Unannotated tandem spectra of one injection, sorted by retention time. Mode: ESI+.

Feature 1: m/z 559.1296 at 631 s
93.8750 | 13
210.0278 | 13
223.0632 | 13
225.0370 | 13
225.0666 | 13
234.1871 | 13
266.9977 | 13
373.1152 | 14
374.0991 | 20
384.2170 | 14
385.3348 | 13
403.2359 | 13
430.1005 | 13
447.1077 | 13
556.8408 | 12
557.3372 | 12
557.4350 | 12
559.1370 | 100

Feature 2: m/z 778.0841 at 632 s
86.0983 | 4
176.0861 | 4
184.0717 | 28
225.0643 | 8
243.9389 | 6
245.9369 | 5
371.1089 | 5
449.9567 | 4
458.0609 | 4
513.9735 | 4
561.9796 | 7
693.9957 | 100
694.9868 | 7
736.0338 | 24
737.0387 | 4
756.5683 | 6
757.5486 | 5
757.5901 | 5

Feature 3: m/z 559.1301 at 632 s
75.0433 | 11
148.9839 | 15
169.0878 | 10
184.0786 | 33
188.1177 | 10
197.1142 | 15
207.0281 | 11
225.0402 | 19
266.9997 | 11
279.2057 | 10
281.0501 | 12
287.0136 | 13
296.1207 | 10
301.0637 | 17
459.3338 | 11
462.9795 | 14
515.3596 | 16
559.1285 | 100

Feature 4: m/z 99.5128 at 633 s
77.9331 | 3
79.0000 | 11
79.9962 | 9
82.9977 | 4
87.0064 | 4
88.0039 | 34
89.0040 | 3
90.0014 | 4
94.9459 | 6
96.0103 | 5
97.0097 | 100
97.0313 | 5
98.0073 | 27

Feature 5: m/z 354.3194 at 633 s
75.0298 | 7
77.0065 | 20
95.0172 | 22
99.0610 | 20
108.0499 | 8
111.0628 | 10
113.0777 | 10
131.0866 | 15
135.0853 | 8
155.1302 | 7
169.2014 | 7
230.2062 | 7
313.2935 | 32
314.3115 | 15
331.3039 | 100
332.3064 | 31
349.3184 | 20
354.3219 | 51

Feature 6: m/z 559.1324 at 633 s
87.0547 | 10
91.0580 | 10
188.9477 | 10
196.9208 | 10
207.0295 | 12
223.0641 | 22
224.0607 | 11
269.9988 | 16
275.1256 | 13
299.0757 | 11
315.8919 | 10
357.0601 | 21
373.1034 | 16
374.1042 | 12
375.1027 | 12
494.7455 | 10
541.3892 | 11
559.1301 | 100

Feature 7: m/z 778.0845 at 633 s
184.0742 | 100
185.0811 | 20
223.0667 | 21
282.0551 | 19
291.9239 | 17
301.0543 | 19
319.8044 | 17
355.0737 | 17
373.0913 | 22
441.1788 | 17
561.9677 | 17
693.9897 | 96
694.9373 | 22
695.0171 | 33
718.0447 | 17
736.0439 | 82
756.5722 | 22
757.5604 | 23

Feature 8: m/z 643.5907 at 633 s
80.9483 | 35
120.9252 | 20
121.0142 | 71
121.0340 | 17
122.0161 | 19
123.0483 | 34
137.0098 | 76
153.0054 | 44
155.0243 | 17
171.0123 | 31
209.9117 | 20
305.8594 | 19
391.2977 | 32
392.3128 | 20
424.2860 | 18
531.6300 | 18
641.3806 | 25
643.5854 | 100

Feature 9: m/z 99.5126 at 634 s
76.0182 | 4
78.9961 | 10
79.0185 | 6
83.9975 | 5
84.9477 | 4
87.0049 | 8
88.0053 | 77
89.0042 | 26
92.9521 | 4
96.0107 | 11
97.0095 | 100
98.0079 | 26

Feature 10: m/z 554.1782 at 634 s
91.0580 | 15
207.0299 | 20
208.0340 | 18
222.9265 | 15
223.0663 | 72
224.0639 | 25
225.0417 | 55
227.0449 | 13
265.0198 | 18
281.0508 | 15
285.0106 | 34
297.0910 | 22
300.0681 | 20
355.0691 | 71
357.0688 | 34
371.1025 | 100
372.0988 | 13
536.9988 | 24

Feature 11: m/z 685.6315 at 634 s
121.0142 | 53
123.0091 | 21
153.0061 | 56
154.0052 | 13
171.0148 | 20
184.0745 | 32
185.0412 | 14
249.1349 | 13
285.0183 | 14
353.2852 | 100
354.2953 | 46
391.3076 | 43
409.3078 | 14
486.1073 | 13
640.9113 | 18
643.5828 | 45
644.5956 | 40
685.6397 | 75

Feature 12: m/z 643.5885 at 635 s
121.0168 | 32
126.9840 | 11
137.0093 | 31
153.0028 | 22
157.0036 | 13
171.0148 | 33
212.0092 | 12
223.0855 | 11
237.1122 | 10
297.8871 | 11
308.8914 | 10
309.2088 | 11
326.7397 | 11
369.2904 | 14
388.9332 | 12
391.3015 | 42
624.9053 | 12
643.5882 | 100

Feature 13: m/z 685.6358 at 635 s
121.0140 | 55
131.0883 | 17
137.0085 | 23
153.0030 | 37
209.1160 | 12
211.0002 | 15
225.0433 | 28
349.3302 | 15
353.2870 | 100
354.2881 | 19
355.0677 | 16
366.7616 | 22
370.6708 | 12
391.2944 | 19
408.3065 | 12
643.5944 | 17
644.5936 | 23
685.6414 | 50

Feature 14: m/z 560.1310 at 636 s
89.0589 | 6
97.0680 | 8
109.0661 | 6
111.1174 | 7
137.1344 | 7
184.0750 | 12
190.9089 | 10
209.0556 | 8
223.0641 | 7
225.0671 | 7
264.2732 | 7
293.1734 | 6
374.1027 | 7
392.7831 | 7
397.2362 | 6
501.3897 | 6
530.2332 | 6
560.1306 | 100

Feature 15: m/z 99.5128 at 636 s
78.9977 | 6
80.9739 | 2
83.9983 | 3
85.0241 | 4
87.0029 | 8
88.0044 | 34
89.0000 | 9
89.0486 | 3
93.0027 | 3
95.8955 | 3
96.0090 | 8
97.0096 | 100
98.0079 | 21

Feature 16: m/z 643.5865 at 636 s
85.0262 | 13
121.0143 | 39
123.0125 | 15
123.0422 | 22
137.0075 | 81
138.0106 | 19
153.0028 | 45
155.0194 | 17
171.0131 | 32
172.0099 | 16
196.0577 | 13
204.9479 | 13
282.2872 | 13
326.0169 | 12
391.3012 | 19
477.2381 | 14
641.4356 | 33
643.5840 | 100

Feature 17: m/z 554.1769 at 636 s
207.0315 | 50
209.0251 | 24
223.0639 | 99
224.0647 | 21
225.0425 | 65
226.0421 | 18
268.9771 | 16
281.0506 | 23
283.0294 | 15
285.0129 | 22
297.0852 | 15
299.0652 | 46
355.0718 | 56
357.0748 | 17
371.1031 | 100
372.1118 | 59
373.1005 | 27
527.9972 | 22

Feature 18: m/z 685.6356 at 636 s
118.9958 | 22
121.0157 | 35
137.0575 | 15
153.0042 | 16
171.0125 | 100
248.1615 | 24
263.0620 | 15
278.2242 | 20
285.0169 | 32
344.9870 | 26
353.2877 | 92
354.2857 | 32
355.2792 | 17
391.3094 | 51
524.4142 | 28
643.5936 | 73
644.5909 | 30
685.6383 | 49

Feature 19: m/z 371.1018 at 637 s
77.0063 | 8
91.0588 | 9
95.0150 | 27
113.0784 | 5
131.0883 | 11
265.0203 | 5
281.0518 | 5
285.0070 | 13
287.0106 | 6
313.2938 | 15
331.3030 | 100
332.3189 | 8
349.3171 | 17
355.0688 | 49
356.0732 | 12
357.0664 | 9
359.2858 | 9
368.2930 | 5

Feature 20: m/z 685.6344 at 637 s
121.0134 | 23
137.0082 | 51
157.0229 | 16
171.0123 | 24
184.0725 | 23
287.0110 | 16
323.1111 | 16
339.2180 | 16
353.2871 | 82
354.2022 | 22
354.2877 | 41
355.2787 | 20
391.2945 | 23
643.6014 | 44
644.5789 | 27
645.5867 | 29
647.6077 | 19
685.6321 | 100

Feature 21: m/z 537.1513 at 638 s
91.0597 | 21
207.0302 | 16
223.0657 | 71
224.0661 | 22
225.0454 | 20
265.0128 | 13
267.0034 | 33
285.0107 | 48
286.0067 | 24
289.1059 | 13
299.0640 | 38
300.0594 | 22
301.0599 | 14
350.2767 | 14
355.0721 | 100
356.0701 | 38
371.0985 | 70
372.0904 | 26

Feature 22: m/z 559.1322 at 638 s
75.0444 | 7
209.0303 | 7
223.0608 | 10
224.0623 | 6
225.0590 | 10
226.0674 | 4
227.0339 | 9
263.2382 | 4
283.0319 | 4
300.0694 | 5
301.0584 | 9
358.0580 | 4
359.0863 | 4
372.1057 | 5
373.1024 | 15
374.1050 | 5
501.2951 | 4
559.1331 | 100

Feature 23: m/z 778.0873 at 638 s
86.0956 | 9
153.0027 | 10
184.0744 | 41
317.9361 | 8
351.0839 | 8
409.9565 | 8
429.9379 | 12
449.9644 | 13
579.6619 | 8
693.9960 | 100
694.9934 | 17
736.0325 | 23
736.0801 | 10
739.5309 | 8
743.8982 | 8
756.5561 | 11
757.5468 | 12
774.6312 | 8

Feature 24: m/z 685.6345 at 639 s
121.0156 | 16
149.0615 | 8
155.0175 | 7
171.0141 | 34
172.0345 | 8
184.0752 | 10
225.1118 | 8
237.8918 | 8
268.9805 | 8
353.2890 | 100
354.2767 | 13
385.2697 | 8
524.4095 | 11
524.9202 | 8
643.5806 | 35
644.5984 | 31
645.6044 | 9
685.6302 | 41

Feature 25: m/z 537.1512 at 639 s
207.0302 | 22
223.0664 | 37
224.0673 | 18
225.0468 | 30
266.9984 | 28
268.9820 | 14
281.0529 | 26
283.0288 | 15
285.0127 | 52
286.0105 | 20
297.0799 | 24
299.0657 | 17
355.0699 | 91
356.0739 | 29
357.0670 | 18
371.1039 | 100
372.0961 | 38
375.0856 | 19

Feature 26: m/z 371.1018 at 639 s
77.0079 | 9
91.0571 | 22
95.0162 | 30
267.0000 | 17
267.9990 | 10
285.0121 | 29
286.0127 | 10
287.0140 | 10
299.0667 | 18
313.2960 | 18
331.3045 | 94
332.3047 | 18
349.3120 | 11
355.0694 | 100
356.0734 | 28
357.0667 | 34
369.1892 | 10
369.2606 | 12

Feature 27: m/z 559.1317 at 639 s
207.0361 | 4
223.0658 | 5
224.0659 | 3
225.0548 | 5
226.0426 | 3
227.0460 | 4
268.9989 | 3
277.2129 | 3
281.0540 | 3
282.0481 | 6
299.0651 | 7
300.0598 | 5
301.0614 | 10
355.0707 | 5
372.1032 | 9
373.1056 | 12
375.0950 | 3
559.1337 | 100

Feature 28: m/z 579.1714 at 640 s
89.0611 | 18
149.0437 | 18
167.0598 | 12
199.1332 | 13
240.0936 | 20
268.9139 | 12
281.0530 | 18
299.0585 | 100
301.0614 | 21
327.9748 | 13
359.0408 | 17
360.0373 | 12
361.9341 | 12
415.0510 | 14
417.0457 | 13
503.1053 | 46
520.1470 | 12
576.4546 | 12

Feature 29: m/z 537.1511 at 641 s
149.0455 | 12
207.0341 | 27
223.0635 | 54
224.0663 | 10
225.0435 | 52
226.0441 | 10
266.9969 | 24
281.0520 | 15
282.0544 | 13
285.0101 | 50
297.0839 | 10
299.0609 | 39
355.0713 | 100
356.0705 | 21
357.0691 | 20
371.1010 | 72
372.1055 | 35
373.1023 | 20

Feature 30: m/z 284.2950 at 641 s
83.0505 | 4
95.0861 | 6
96.0888 | 5
109.1024 | 18
133.9762 | 5
141.1711 | 5
187.0067 | 5
210.8818 | 6
236.8859 | 5
237.1134 | 6
238.8801 | 10
251.9071 | 6
252.9225 | 5
253.9059 | 5
259.8949 | 5
261.8946 | 12
279.9038 | 7
284.2970 | 100

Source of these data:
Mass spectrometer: maXis 4G
Sample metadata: run type: blank
Title: Nobel twin study blood plasma
